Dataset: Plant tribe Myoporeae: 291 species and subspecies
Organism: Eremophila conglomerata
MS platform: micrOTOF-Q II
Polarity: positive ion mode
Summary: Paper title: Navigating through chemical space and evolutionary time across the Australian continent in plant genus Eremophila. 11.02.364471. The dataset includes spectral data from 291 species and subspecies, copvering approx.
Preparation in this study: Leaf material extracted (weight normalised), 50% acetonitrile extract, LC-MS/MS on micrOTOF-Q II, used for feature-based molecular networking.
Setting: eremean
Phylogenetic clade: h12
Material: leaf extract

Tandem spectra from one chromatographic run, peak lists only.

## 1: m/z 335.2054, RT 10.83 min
m/z  Intensität
67.0534  26
81.0690  43
93.0694  35
95.0489  100
95.0848  56
105.0706  29
107.0848  71
109.0645  39
109.1007  34
111.0793  22
119.0844  59
121.0643  57
121.1012  42
123.0813  33
133.1024  25
135.0805  66
135.1150  37
145.0996  64
147.0794  20
147.1159  30
157.0984  28
159.1163  48
161.0971  30
161.1326  43
163.1106  25
173.0953  33
173.1307  41
175.1122  51
175.1444  22
189.1264  27
199.1474  40
201.1286  24
203.1405  37
253.1943  24
271.2059  33
299.2043  26

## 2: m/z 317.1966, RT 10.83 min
m/z  Intensität
67.0537  12
69.0696  8
79.0528  10
81.0697  95
93.0699  80
95.0856  100
105.0694  52
107.0849  35
109.1017  49
111.0805  36
113.0233  12
119.0851  67
121.0654  15
121.1013  81
131.0859  10
133.1006  30
135.1149  15
139.0741  15
145.1026  25
147.1155  28
149.1316  12
157.0988  16
159.1169  25
161.0991  9
161.1315  38
173.1326  10
175.1104  14
185.1310  10
187.1473  13
189.1632  73
191.1046  20
191.1780  27
199.1456  9
201.1641  8
255.2093  9
301.2155  9

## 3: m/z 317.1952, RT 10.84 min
m/z  Intensität
79.0558  10
81.0702  100
91.0536  12
93.0704  60
95.0486  10
95.0855  90
105.0693  40
107.0845  30
109.1024  34
111.0814  41
113.0226  12
119.0844  71
121.1008  63
133.1006  27
135.0787  16
135.1187  12
139.0712  18
143.0836  10
145.1009  35
147.1161  29
149.0966  10
157.0998  22
159.1203  16
161.1312  37
171.1212  12
173.1311  12
177.0898  12
185.1310  10
187.1450  33
189.1625  55
191.1105  16
191.1785  25
202.1674  13
223.1557  11
227.1777  10
253.1893  12

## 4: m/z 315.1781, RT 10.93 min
m/z  Intensität
79.0597  16
81.0695  43
93.0712  28
95.0858  61
105.0703  28
107.0829  33
109.1004  16
111.0810  19
119.0858  54
121.1016  25
131.0845  40
133.1009  19
135.0790  18
137.0575  32
143.0858  21
145.1004  100
157.1005  98
158.1048  18
159.1154  86
161.1281  21
169.1048  19
171.1172  36
175.1114  28
183.1153  23
185.1327  71
187.1475  53
197.1336  30
209.1331  32
213.1641  51
223.1472  29
237.1227  20
239.1406  30
251.1776  30
261.1680  24
269.1904  22
279.1722  28

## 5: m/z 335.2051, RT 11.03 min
m/z  Intensität
69.0327  24
81.0713  36
93.0687  16
95.0859  14
105.0697  14
107.0850  9
109.0994  11
119.0876  22
121.1001  26
127.0752  22
131.0851  9
133.1045  8
143.0877  9
145.1015  20
147.1167  11
157.1037  18
159.1166  59
160.1248  8
161.1315  8
169.0979  11
171.1164  7
173.1308  10
183.1166  10
187.1507  9
189.1640  100
190.1649  14
197.1282  8
199.1445  9
211.1493  20
212.1521  11
213.1627  85
214.1678  12
223.1455  15
225.1620  25
226.1667  9
253.1968  24

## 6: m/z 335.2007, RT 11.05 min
m/z  Intensität
69.0331  19
81.0719  26
85.0305  9
93.0686  13
95.0856  21
105.0685  17
107.0853  20
109.1030  10
111.0782  9
119.0869  19
121.1020  42
127.0747  30
133.0999  19
135.1125  8
139.0697  9
145.1000  17
147.1141  11
157.1021  17
159.1151  91
160.1223  9
169.1045  17
171.1181  13
173.0847  8
183.1210  10
187.1505  13
189.1651  100
190.1619  14
203.1373  11
211.1467  19
213.1649  95
214.1646  29
223.1491  20
225.1616  28
253.2010  13
263.1811  10
317.2097  17

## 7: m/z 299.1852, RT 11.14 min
m/z  Intensität
81.0720  13
91.0525  8
95.0846  21
105.0696  11
109.1024  14
119.0854  19
128.0626  8
131.0859  11
133.1030  13
142.0798  15
145.0989  21
156.0904  9
157.1005  86
159.1197  24
169.1011  44
170.1052  16
171.1215  19
182.1077  11
183.1153  26
185.1304  22
186.1524  8
195.1131  12
197.1308  28
207.1129  9
209.1312  23
211.1507  27
212.1530  10
221.1316  18
223.1476  100
224.1533  10
225.1685  52
226.1649  17
243.1668  10
253.2012  23
263.1826  19
281.1736  12

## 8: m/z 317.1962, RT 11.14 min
m/z  Intensität
81.0694  12
87.0447  6
93.0709  6
95.0873  12
97.1015  9
105.0709  16
109.1055  7
119.0855  35
121.1026  6
131.0852  11
133.1031  8
142.0789  12
143.0862  12
145.1011  36
147.1179  6
157.1004  100
158.1036  14
159.1154  19
169.1043  19
171.1169  22
183.1165  15
185.1377  11
187.1492  22
189.1578  7
197.1348  11
207.1207  6
209.1343  14
211.1484  22
221.1303  10
223.1473  46
224.1528  9
225.1625  25
226.1667  8
253.1937  6
263.1796  15
281.1850  7

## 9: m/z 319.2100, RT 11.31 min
m/z  Intensität
67.0533  16
79.0547  9
81.0696  75
91.0535  11
93.0700  62
95.0850  100
96.0895  7
97.1017  9
105.0692  27
107.0877  17
109.1003  37
111.0812  38
113.0223  11
119.0858  33
121.1004  58
122.1066  8
123.1182  7
131.0858  10
133.0999  22
135.1144  25
139.0769  10
145.1014  14
147.1163  23
149.1318  12
157.1001  10
159.1174  18
161.1323  31
173.1304  9
185.1301  8
187.1457  9
189.1637  38
190.1705  7
191.1088  10
191.1790  30
201.1634  11
202.1718  10

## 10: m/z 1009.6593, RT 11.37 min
m/z  Intensität
121.1006  2
139.0734  3
161.1293  2
173.1329  2
189.1676  2
195.0967  1
255.2100  1
299.1960  1
301.2147  28
302.2174  9
303.2304  1
319.2249  100
320.2291  18
321.2422  2
555.5035  1
601.4318  2
619.4317  2
637.4445  3
638.4230  1

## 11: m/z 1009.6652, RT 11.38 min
m/z  Intensität
95.0855  2
121.1039  2
139.0777  2
159.1802  2
161.1316  5
189.1588  3
191.1040  3
283.2231  3
299.1929  3
301.2157  36
302.2204  7
303.2341  2
304.2689  2
317.2115  2
319.2262  100
320.2277  31
321.2284  4
583.4089  2
584.4254  2
619.4639  2
637.4549  2
638.4036  2

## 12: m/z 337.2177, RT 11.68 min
m/z  Intensität
67.0522  8
69.0707  8
71.0488  8
81.0702  20
93.0681  11
95.0496  9
95.0855  31
97.0621  12
107.0843  14
109.0958  12
111.0779  32
119.0886  14
120.0879  7
121.1005  63
133.0990  9
135.0777  14
139.1132  7
145.1080  13
147.0750  8
147.1170  17
149.1307  14
159.1164  8
161.1334  7
163.1457  16
171.1164  8
173.1360  8
175.1101  11
175.1484  7
187.1511  13
205.1561  7
213.1651  20
221.1948  9
231.1694  20
249.1842  100
291.2277  31
292.2404  8

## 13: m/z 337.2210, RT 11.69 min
m/z  Intensität
69.0687  15
71.0483  17
81.0689  22
87.0436  9
93.0700  11
95.0489  9
95.0898  15
105.0704  10
107.0840  32
111.0828  18
111.1131  13
119.0849  10
121.1003  89
123.0778  10
123.1140  15
125.1014  10
135.0783  14
137.1012  13
139.1122  11
144.0896  9
145.0978  10
157.0988  10
163.1471  32
171.1148  13
175.1439  14
191.1389  10
205.1645  9
213.1640  19
221.1883  14
227.1606  10
231.1735  16
249.1828  100
250.1875  9
291.2369  30
292.2312  10
301.2032  9

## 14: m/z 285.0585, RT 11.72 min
m/z  Intensität
93.0737  27
133.0620  17
153.0193  29
155.1108  19
159.1138  17
211.0865  20
211.1497  23
242.0546  62
243.0607  19
270.0546  100
271.1674  18

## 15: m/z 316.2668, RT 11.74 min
m/z  Intensität
60.0463  30
81.0695  51
91.0535  22
93.0681  37
95.0854  44
105.0705  43
107.0840  26
109.1009  30
111.0809  21
119.0859  54
121.1003  22
131.0846  27
133.0991  32
135.1176  16
137.0952  17
143.0844  19
145.1012  69
147.1157  17
157.0984  60
159.1173  100
160.1159  14
161.1341  28
169.0992  42
171.1164  19
173.1300  22
185.1263  18
187.1481  69
189.1644  17
197.1302  23
203.1408  15
211.1475  51
221.1304  27
223.1490  20
225.1356  21
263.1810  19
280.2621  17

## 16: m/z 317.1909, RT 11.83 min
m/z  Intensität
81.0695  24
93.0702  35
95.0849  68
105.0695  27
107.0857  51
109.1007  25
111.0825  24
119.0850  48
121.0978  47
131.0873  20
133.1042  21
135.0767  20
137.0590  17
139.0729  25
145.1002  65
146.1057  20
147.1161  28
149.1337  16
157.1026  35
159.1161  100
161.0951  16
161.1301  38
169.0997  53
171.1130  16
175.1085  17
177.1257  21
187.1485  61
189.1574  19
197.1337  21
211.1484  27
223.1474  31
225.1271  23
225.1583  27
253.1995  17
263.1799  24
299.2028  18

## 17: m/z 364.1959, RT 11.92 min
m/z  Intensität
121.0965  6
151.0719  8
173.0964  10
185.0903  11
186.1054  6
191.1080  6
199.1113  7
199.1577  11
215.1149  7
225.1328  7
227.1418  58
228.1465  16
239.1527  6
241.1611  13
243.1398  8
251.1576  10
265.1680  8
267.1671  10
269.1608  44
270.1593  16
272.1970  6
283.1654  15
285.1484  93
285.2654  7
286.1512  20
286.2187  7
287.1664  9
293.1643  6
294.1933  6
311.1670  21
312.1838  9
313.1913  7
329.1732  100
330.1786  37
347.1825  33
348.1970  7

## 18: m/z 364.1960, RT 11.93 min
m/z  Intensität
109.0750  6
135.0826  9
137.0562  11
151.0755  9
173.0948  13
185.0941  10
197.1277  7
203.1759  6
207.0949  6
217.1212  8
225.1338  10
225.1688  12
227.1435  60
228.1473  11
241.1546  13
251.1376  6
261.2034  6
265.1602  11
267.1511  11
269.1542  63
270.1628  18
283.1682  34
283.2236  8
285.1492  76
286.1490  32
287.1603  13
287.2330  7
303.1787  6
309.7083  6
311.1631  22
312.1618  7
313.1786  9
329.1749  100
330.1820  21
347.1891  42
348.1882  7

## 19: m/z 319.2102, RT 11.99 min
m/z  Intensität
67.0534  19
81.0693  93
91.0559  14
93.0698  63
95.0852  100
97.1011  20
105.0705  35
107.0856  33
109.0636  13
109.1032  25
111.0778  35
119.0855  62
120.0894  20
121.0653  15
121.1020  71
122.1038  14
123.1138  15
133.0975  15
143.0832  13
145.1004  47
146.1046  13
147.1164  22
149.1316  12
157.1015  49
159.1191  15
161.1332  36
169.1011  13
171.1201  13
185.1280  18
187.1425  17
189.1623  39
190.1684  13
191.1077  16
191.1767  24
201.1632  12
223.1513  23

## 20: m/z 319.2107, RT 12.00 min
m/z  Intensität
67.0531  15
79.0569  13
81.0686  100
93.0691  45
95.0842  85
96.0874  15
97.1016  14
105.0685  52
107.0881  29
109.1009  35
111.0814  32
119.0852  48
120.0839  11
121.1015  67
133.0996  29
135.1135  21
139.0795  11
145.1008  44
147.1144  31
149.1276  12
157.1013  35
158.1019  18
159.1171  25
161.1325  38
173.1346  12
183.1174  13
185.1340  14
187.1552  16
189.1615  47
191.1031  13
191.1832  20
202.1695  16
223.1438  23
224.1502  11
225.1587  11
245.1439  12

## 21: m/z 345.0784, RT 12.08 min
m/z  Intensität
93.0691  37
105.0649  30
135.1207  45
137.0579  29
159.0796  21
161.0924  21
175.1081  25
283.2331  21
284.0692  50
329.0671  74
329.1661  23
330.0690  100

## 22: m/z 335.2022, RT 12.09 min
m/z  Intensität
81.0675  37
93.0697  14
95.0849  19
105.0687  18
107.0872  12
109.0995  12
115.0400  15
119.0819  16
121.1011  28
123.1125  7
124.1150  7
133.0990  7
135.1178  8
139.0742  13
143.0875  8
145.0990  17
147.1152  7
148.0204  8
157.0998  7
159.1165  36
161.0963  8
161.1320  100
162.1381  12
169.1030  7
171.1130  8
175.1494  7
185.1328  14
187.1445  11
189.1627  24
223.1512  10
225.1581  10
259.1626  7
263.1853  12
271.1995  11
299.1842  7
317.2080  8

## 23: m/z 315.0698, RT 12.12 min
m/z  Intensität
81.0678  20
87.0425  8
93.0698  8
95.0851  22
105.0712  13
107.0858  8
113.0208  14
119.0868  50
121.0992  16
123.0786  11
131.0845  13
135.0797  29
137.0598  12
139.0707  8
145.1030  27
147.1246  9
155.0972  9
157.1012  41
158.1095  8
159.1139  28
161.0986  15
171.1191  9
173.0955  9
175.1066  16
183.1156  9
185.1315  26
187.1471  21
189.1277  12
209.1363  13
211.1469  10
225.1214  11
225.1656  10
253.1913  9
281.1834  13
300.0621  100
301.0743  15

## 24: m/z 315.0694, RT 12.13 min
m/z  Intensität
81.0687  8
95.0861  13
105.0705  17
107.0862  10
113.0231  9
119.0830  49
121.0632  9
121.0999  12
131.0842  14
135.0801  17
137.0598  10
142.0773  7
143.0877  8
145.0993  24
147.0794  8
157.0994  25
159.1163  24
161.0932  8
161.1227  7
171.1181  12
173.1316  6
175.1088  7
185.1362  13
187.1441  28
197.1343  11
198.1215  6
209.1277  11
211.1446  12
223.1463  14
225.1638  7
239.1393  7
271.2042  7
272.0670  17
299.1959  9
300.0608  100
301.0634  15

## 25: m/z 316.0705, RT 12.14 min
m/z  Intensität
81.0685  13
91.0509  7
93.0697  12
95.0855  14
105.0723  16
109.0648  7
113.0188  10
119.0857  33
121.0618  11
131.0886  8
133.1001  9
135.0786  16
137.0604  8
143.0879  7
145.0990  17
155.0817  8
157.1015  37
158.1002  7
159.1152  28
161.0934  10
169.0985  14
171.1163  11
175.1097  10
183.1228  6
185.1300  14
187.1466  23
189.1438  12
199.1458  7
209.1284  11
223.1480  13
251.1799  11
269.2192  6
272.0655  14
281.1864  6
300.0620  100
301.0649  21

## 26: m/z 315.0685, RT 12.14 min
m/z  Intensität
81.0691  9
85.0264  4
93.0689  5
95.0881  5
105.0718  10
107.0830  4
113.0220  7
119.0864  13
121.0638  8
131.0873  7
135.0798  11
143.0876  9
145.1026  15
157.1015  36
159.1129  20
161.0970  5
169.0981  6
171.1198  6
175.1125  8
183.1170  8
185.1329  7
187.1478  10
189.1191  5
197.1340  5
207.1118  4
209.1293  7
211.1492  4
223.1463  15
239.1361  8
251.1806  5
261.1658  4
272.0699  11
281.1825  5
300.0645  100
301.0639  14
302.0689  4

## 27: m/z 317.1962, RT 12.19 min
m/z  Intensität
81.0694  19
95.0866  31
97.0993  10
105.0690  34
107.0871  9
109.0993  13
111.0878  8
119.0847  39
120.0898  9
121.1012  14
131.0854  29
142.0781  7
143.0857  10
145.1001  41
157.1007  100
158.1045  19
159.1146  43
161.0960  8
161.1288  15
169.1012  25
171.1135  19
173.1335  7
183.1128  16
185.1319  24
187.1481  25
189.1609  10
197.1321  13
209.1391  11
211.1510  14
223.1481  46
225.1645  23
263.1791  8
281.1937  7
300.0618  22
301.0681  24
315.0842  47

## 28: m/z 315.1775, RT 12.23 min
m/z  Intensität
95.0824  43
105.0680  40
107.0845  20
111.0805  14
119.0842  68
131.0890  31
133.1163  17
135.0777  32
139.0759  13
142.0815  14
143.0840  31
145.1012  67
147.1202  14
157.0980  100
159.1167  53
169.0980  24
171.1180  20
173.0952  14
183.1149  21
185.0924  18
185.1300  45
187.1479  55
189.1531  14
195.1131  16
197.1311  15
198.1351  13
209.1282  18
211.1433  45
213.1176  14
223.1501  50
225.1638  27
239.1407  38
263.1775  26
272.0667  17
279.1704  21
300.0604  89

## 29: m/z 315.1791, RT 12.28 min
m/z  Intensität
81.0691  64
95.0862  13
105.0701  24
107.0869  14
119.0842  48
121.0993  35
131.0865  16
133.1020  19
137.0599  26
145.1002  29
157.1020  58
159.1152  85
161.1328  16
169.1016  60
171.1154  21
183.1143  15
185.1316  17
187.1447  17
189.1626  80
197.1329  17
207.1152  16
211.1458  100
213.1635  77
214.1659  19
221.1306  33
223.1460  41
225.1279  14
227.1419  16
239.1391  26
241.1576  22
253.1916  17
263.1760  32
269.1872  17
281.1885  21
297.1909  15
300.0567  14

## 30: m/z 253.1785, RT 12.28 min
m/z  Intensität
105.0632  4
169.1023  100
170.1080  15
183.1187  7
197.1326  4
211.1467  53
212.1529  7
213.1914  3

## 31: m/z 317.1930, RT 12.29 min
m/z  Intensität
81.0700  42
93.0711  17
95.0861  26
105.0707  18
107.0843  14
109.1004  12
119.0860  43
121.1002  40
131.0845  11
133.1003  27
137.0602  24
143.0848  12
145.1012  29
147.1148  15
157.1009  40
159.1174  81
169.1012  79
171.1170  16
173.1308  13
183.1186  12
187.1481  16
189.1622  91
190.1664  16
197.1348  16
207.1178  20
211.1467  98
212.1510  16
213.1639  100
214.1716  28
221.1309  25
223.1451  28
239.1456  12
253.1961  16
263.1788  31
264.1823  13
281.1861  16

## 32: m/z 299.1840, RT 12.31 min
m/z  Intensität
69.0692  16
81.0669  24
93.0717  21
95.0855  23
105.0696  21
109.1007  18
119.0862  32
121.0998  47
131.0862  21
133.1022  14
143.0865  39
144.0936  23
145.1018  86
155.0863  17
157.0981  60
158.1095  18
159.1149  100
169.1004  75
170.1078  17
171.1179  36
172.1201  19
173.1318  33
183.1200  19
185.1308  25
197.1335  31
199.1489  32
211.1090  17
211.1471  47
213.1631  75
214.1712  56
221.1308  22
223.1486  55
225.1563  21
253.1973  27
263.1797  19
281.1872  17

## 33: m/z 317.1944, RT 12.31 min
m/z  Intensität
81.0695  47
93.0707  17
95.0855  20
105.0693  25
107.0850  15
109.1018  12
119.0841  38
121.1006  35
131.0860  12
133.1004  19
137.0590  18
145.1007  23
147.1154  12
155.0820  10
157.1000  36
159.1165  70
160.1200  10
161.1299  12
169.1005  81
170.1080  13
171.1161  14
187.1470  10
189.1625  100
190.1653  11
197.1333  16
207.1146  14
211.1472  93
212.1518  18
213.1626  88
214.1655  24
221.1313  23
223.1483  31
253.1961  12
263.1783  25
281.1888  17
299.1963  12

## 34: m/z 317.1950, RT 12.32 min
m/z  Intensität
81.0699  58
93.0705  19
95.0851  27
105.0687  28
107.0863  17
109.0996  12
119.0867  32
121.1014  39
131.0843  15
133.1011  21
137.0601  29
143.0853  11
145.0994  25
147.1173  16
157.0999  22
159.1167  94
169.1013  77
171.1156  24
173.1294  17
187.1487  14
189.1635  97
190.1678  13
195.1153  11
197.1322  13
207.1155  18
211.1480  100
212.1534  21
213.1626  100
214.1710  27
221.1325  24
223.1483  40
225.1291  11
253.1942  16
263.1807  30
281.1887  17
299.1993  11

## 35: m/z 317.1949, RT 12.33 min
m/z  Intensität
81.0695  65
93.0700  24
95.0856  29
105.0697  24
107.0849  19
109.0651  14
109.1022  13
119.0856  44
121.1015  49
131.0863  13
133.1019  18
137.0600  34
145.0997  37
147.1147  12
157.1022  33
159.1165  87
160.1194  14
169.1005  77
171.1162  22
173.1290  15
187.1467  15
189.1640  100
190.1675  15
197.1338  17
207.1162  12
211.1477  93
212.1533  17
213.1630  89
214.1679  29
221.1315  27
223.1479  41
225.1269  20
225.1592  13
253.1935  25
263.1784  40
281.1874  20

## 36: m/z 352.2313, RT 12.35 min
m/z  Intensität
81.0691  31
95.0837  15
105.0682  13
109.1028  8
113.0215  8
119.0838  28
121.1030  15
133.0985  12
137.0595  58
145.1023  17
147.1131  9
155.0727  9
157.1024  13
159.1169  41
161.1306  7
169.0990  18
173.1295  6
183.1172  6
187.1507  14
189.1637  100
190.1658  18
211.1491  31
212.1519  11
213.1635  16
221.1281  8
223.1439  15
225.1284  17
253.1947  23
263.1812  34
264.1823  12
271.1992  6
281.1870  39
282.1945  9
299.2019  20
300.2004  6
301.2035  6

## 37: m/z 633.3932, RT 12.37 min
m/z  Intensität
81.0696  4
137.0599  34
155.0674  5
159.1141  11
187.1466  6
189.1649  14
211.1499  16
225.1305  5
253.1946  34
254.1945  10
263.1791  34
264.1912  5
271.2035  6
279.1732  5
281.1896  66
282.1914  15
283.1941  4
297.1864  19
298.1849  7
299.2000  100
300.2067  19
301.2120  7
315.1915  5
317.2116  32
318.2149  8
325.2205  6
459.3304  5
487.3638  10
488.3655  4
505.3690  5
506.3708  5
579.3828  16
580.3777  6
597.3979  16
598.3928  9
615.4135  5

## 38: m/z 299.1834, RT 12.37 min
m/z  Intensität
81.0710  28
93.0694  16
95.0847  19
105.0692  24
107.0855  20
109.1019  14
111.0429  13
119.0856  33
121.0996  20
133.1000  13
137.0603  24
145.1013  61
157.1008  43
159.1166  100
160.1204  17
169.1007  83
171.1177  20
183.1169  30
185.1304  15
197.1324  49
201.1628  17
207.1171  20
211.1476  59
213.1613  14
221.1305  34
223.1475  42
224.1530  14
225.1257  55
239.1431  35
243.1733  18
248.1528  16
253.1942  78
254.1996  18
263.1766  35
271.2055  17
281.1916  21

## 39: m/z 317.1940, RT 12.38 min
m/z  Intensität
81.0694  82
93.0700  15
95.0856  33
105.0701  38
107.0852  16
109.1003  20
111.0448  14
113.0230  22
119.0849  71
121.1007  23
133.1007  27
137.0592  73
145.1008  56
147.1154  23
157.1012  26
159.1165  91
160.1203  14
161.1303  15
169.1012  67
183.1156  19
187.1469  30
189.1626  100
190.1671  16
197.1311  32
207.1169  18
211.1472  79
221.1317  36
223.1489  34
225.1272  72
239.1428  21
243.1723  22
253.1946  53
263.1785  59
271.2067  20
281.1885  27
299.1991  16

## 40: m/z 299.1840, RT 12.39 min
m/z  Intensität
81.0702  29
95.0855  22
105.0689  21
107.0841  14
109.0996  16
119.0856  30
121.1008  15
131.0849  16
137.0586  22
143.0847  12
145.1010  73
157.1003  40
159.1165  100
169.1020  62
171.1177  17
173.1324  13
183.1157  27
185.1320  15
187.1480  13
197.1330  35
199.1494  13
201.1616  16
207.1179  19
211.1473  49
213.1605  12
221.1334  37
223.1488  37
225.1275  47
225.1547  34
239.1426  42
243.1725  23
253.1943  75
254.1967  17
263.1761  33
271.2042  12
281.1885  20
